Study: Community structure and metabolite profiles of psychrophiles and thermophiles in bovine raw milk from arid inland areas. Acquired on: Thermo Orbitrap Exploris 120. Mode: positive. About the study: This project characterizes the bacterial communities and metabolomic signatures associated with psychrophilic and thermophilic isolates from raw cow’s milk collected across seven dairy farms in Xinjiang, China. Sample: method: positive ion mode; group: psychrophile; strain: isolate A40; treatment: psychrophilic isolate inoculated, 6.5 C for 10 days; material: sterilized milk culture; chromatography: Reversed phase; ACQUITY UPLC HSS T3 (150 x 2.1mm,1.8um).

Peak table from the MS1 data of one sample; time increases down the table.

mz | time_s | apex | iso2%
320.304 | 423 | 2.1e5 | -
817.781 | 423 | 1.9e5 | -
684.165 | 423 | 1.8e5 | -
424.365 | 423 | 1.8e5 | -
740.524 | 423 | 1.6e5 | -
690.160 | 423 | 1.6e5 | -
844.407 | 423 | 2.5e5 | -
412.416 | 423 | 1.6e5 | -
816.790 | 423 | 1.5e5 | -
421.733 | 423 | 2.0e5 | -
452.484 | 423 | 1.6e5 | -
360.327 | 423 | 3.2e5 | -
711.523 | 423 | 2.3e5 | -
388.358 | 423 | 2.2e5 | -
527.400 | 423 | 1.9e5 | -
361.273 | 423 | 1.6e5 | -
703.576 | 423 | 1.5e5 | -
658.477 | 423 | 1.4e5 | -
503.343 | 423 | 1.4e5 | -
286.275 | 424 | 2.2e5 | -
488.329 | 424 | 2.1e5 | -
836.603 | 424 | 1.9e5 | -
384.209 | 424 | 1.8e5 | -
899.557 | 424 | 1.6e5 | -
137.988 | 424 | 1.3e5 | -
614.448 | 424 | 3.1e5 | -
757.559 | 424 | 2.8e5 | -
844.013 | 424 | 2.7e5 | -
133.102 | 424 | 2.4e5 | -
299.259 | 424 | 2.2e5 | -
543.344 | 424 | 2.2e5 | -
837.705 | 424 | 2.1e5 | -
189.113 | 424 | 2.1e5 | -
523.247 | 424 | 1.9e5 | -
986.601 | 424 | 1.8e5 | -
400.276 | 424 | 1.6e5 | -
916.710 | 424 | 1.6e5 | -
912.764 | 424 | 1.5e5 | -
111.969 | 424 | 1.3e5 | -
355.246 | 425 | 3.4e5 | -
991.556 | 425 | 3.3e5 | -
221.190 | 425 | 3.1e5 | -
575.378 | 425 | 2.9e5 | -
780.973 | 425 | 2.4e5 | -
798.569 | 425 | 2.3e5 | -
840.008 | 425 | 2.3e5 | -
458.285 | 425 | 1.9e5 | -
440.447 | 425 | 1.7e5 | -
540.448 | 425 | 1.6e5 | -
457.351 | 425 | 1.3e5 | -
398.387 | 425 | 1.7e5 | -
748.613 | 425 | 1.6e5 | -
394.317 | 425 | 3.1e5 | -
254.248 | 425 | 2.4e5 | -
551.426 | 425 | 2.1e5 | -
254.212 | 425 | 1.9e5 | -
339.233 | 426 | 2.8e5 | -
137.108 | 426 | 1.4e5 | -
691.158 | 426 | 1.9e5 | -
368.353 | 427 | 2.5e5 | -
777.572 | 427 | 2.5e5 | -
816.591 | 427 | 2.5e5 | -
783.809 | 427 | 1.7e5 | -
781.174 | 427 | 1.6e5 | -
501.377 | 427 | 1.6e5 | -
412.452 | 427 | 1.5e5 | -
727.401 | 427 | 1.5e5 | -
765.616 | 427 | 1.4e5 | -
423.275 | 427 | 1.1e5 | -
844.209 | 427 | 2.5e5 | -
655.608 | 427 | 2.2e5 | -
363.698 | 427 | 2.0e5 | -
122.097 | 427 | 2.1e5 | -
804.598 | 427 | 1.6e5 | -
155.994 | 427 | 1.5e5 | -
111.522 | 427 | 2.5e5 | -
870.667 | 427 | 2.0e5 | -
864.612 | 427 | 1.9e5 | -
848.804 | 428 | 3.4e5 | -
364.203 | 428 | 1.8e5 | -
129.066 | 428 | 1.3e5 | -
783.072 | 428 | 1.3e5 | -
407.348 | 428 | 1.2e5 | -
864.811 | 428 | 2.3e5 | -
568.428 | 428 | 1.6e5 | -
671.189 | 428 | 1.6e5 | -
864.415 | 428 | 2.4e5 | -
242.248 | 428 | 2.0e5 | -
648.465 | 428 | 1.7e5 | -
782.165 | 429 | 2.7e5 | -
850.024 | 429 | 2.5e5 | -
837.703 | 429 | 2.0e5 | -
858.828 | 429 | 3.0e5 | -
440.056 | 429 | 2.8e5 | -
737.504 | 429 | 2.3e5 | -
485.359 | 429 | 2.2e5 | -
738.506 | 429 | 2.0e5 | -
683.395 | 429 | 2.0e5 | -
475.331 | 429 | 1.9e5 | -
124.093 | 429 | 1.9e5 | -
616.142 | 429 | 1.8e5 | -
953.723 | 429 | 1.3e5 | -
861.831 | 429 | 3.1e5 | -
733.551 | 429 | 2.2e5 | -
452.484 | 429 | 2.2e5 | -
104.107 | 429 | 2.1e5 | -
651.507 | 429 | 1.9e5 | -
531.388 | 429 | 1.8e5 | -
700.497 | 429 | 1.5e5 | -
183.989 | 429 | 1.5e5 | -
966.952 | 429 | 1.5e5 | -
619.440 | 429 | 1.5e5 | -
114.066 | 429 | 1.4e5 | -
137.988 | 429 | 1.3e5 | -
432.356 | 429 | 1.1e5 | -
853.797 | 429 | 2.9e5 | -
410.234 | 429 | 2.7e5 | -
817.581 | 429 | 2.5e5 | -
723.388 | 429 | 2.3e5 | -
626.366 | 429 | 2.0e5 | -
694.484 | 429 | 2.0e5 | -
145.986 | 429 | 2.0e5 | -
973.686 | 429 | 1.9e5 | -
762.220 | 429 | 1.9e5 | -
541.452 | 429 | 1.8e5 | -
226.181 | 430 | 1.9e5 | -
525.537 | 430 | 1.8e5 | -
186.981 | 430 | 1.6e5 | -
326.306 | 430 | 1.2e5 | -
516.515 | 430 | 1.5e5 | -
789.620 | 430 | 1.4e5 | -
537.536 | 430 | 1.4e5 | -
648.465 | 430 | 1.3e5 | -
778.563 | 431 | 3.1e5 | -
844.211 | 431 | 2.5e5 | -
545.509 | 431 | 2.2e5 | -
856.212 | 431 | 1.9e5 | -
763.604 | 431 | 1.7e5 | -
753.423 | 431 | 1.6e5 | -
465.821 | 431 | 1.6e5 | -
488.484 | 431 | 1.3e5 | -
429.090 | 431 | 1.3e5 | -
816.391 | 431 | 2.0e5 | -
797.331 | 431 | 2.0e5 | -
862.433 | 431 | 2.4e5 | -
565.568 | 431 | 2.1e5 | -
180.990 | 431 | 1.6e5 | -
783.747 | 431 | 1.4e5 | -
864.623 | 431 | 2.4e5 | -
111.522 | 431 | 2.4e5 | -
131.534 | 431 | 2.3e5 | -
840.408 | 431 | 2.2e5 | -
782.165 | 431 | 2.1e5 | -
794.563 | 431 | 2.1e5 | -
350.343 | 431 | 2.1e5 | -
215.126 | 431 | 1.6e5 | -
102.128 | 431 | 1.3e5 | -
820.600 | 432 | 2.9e5 | -
123.965 | 432 | 2.2e5 | -
816.653 | 432 | 1.7e5 | -
777.573 | 432 | 2.2e5 | -
425.197 | 432 | 1.1e5 | -
858.426 | 433 | 2.6e5 | -
973.197 | 433 | 2.5e5 | -
113.017 | 433 | 2.4e5 | -
294.280 | 433 | 2.0e5 | -
602.476 | 433 | 2.0e5 | -
922.747 | 433 | 1.9e5 | -
712.235 | 433 | 1.8e5 | -
361.223 | 433 | 1.2e5 | -
968.191 | 433 | 2.7e5 | -
584.475 | 433 | 2.7e5 | -
554.552 | 433 | 2.2e5 | -
712.491 | 433 | 2.1e5 | -
572.541 | 433 | 2.1e5 | -
916.711 | 433 | 2.0e5 | -
840.008 | 433 | 2.0e5 | -
748.613 | 433 | 2.0e5 | -
352.322 | 433 | 2.0e5 | -
145.986 | 433 | 2.0e5 | -
628.501 | 433 | 1.9e5 | -
835.810 | 433 | 1.6e5 | -
845.005 | 433 | 1.6e5 | -
199.181 | 433 | 1.4e5 | -
787.670 | 433 | 1.4e5 | -
519.140 | 433 | 1.2e5 | -
798.568 | 433 | 2.6e5 | -
797.081 | 433 | 2.1e5 | -
594.684 | 433 | 1.6e5 | -
464.359 | 433 | 1.5e5 | -
843.414 | 433 | 3.7e5 | -
776.575 | 433 | 3.4e5 | -
308.259 | 433 | 2.8e5 | -
798.321 | 433 | 2.3e5 | -
757.559 | 433 | 2.2e5 | -
376.706 | 433 | 1.7e5 | -
626.867 | 433 | 1.6e5 | -
860.411 | 434 | 2.5e5 | -
937.510 | 434 | 2.4e5 | -
804.600 | 434 | 2.3e5 | -
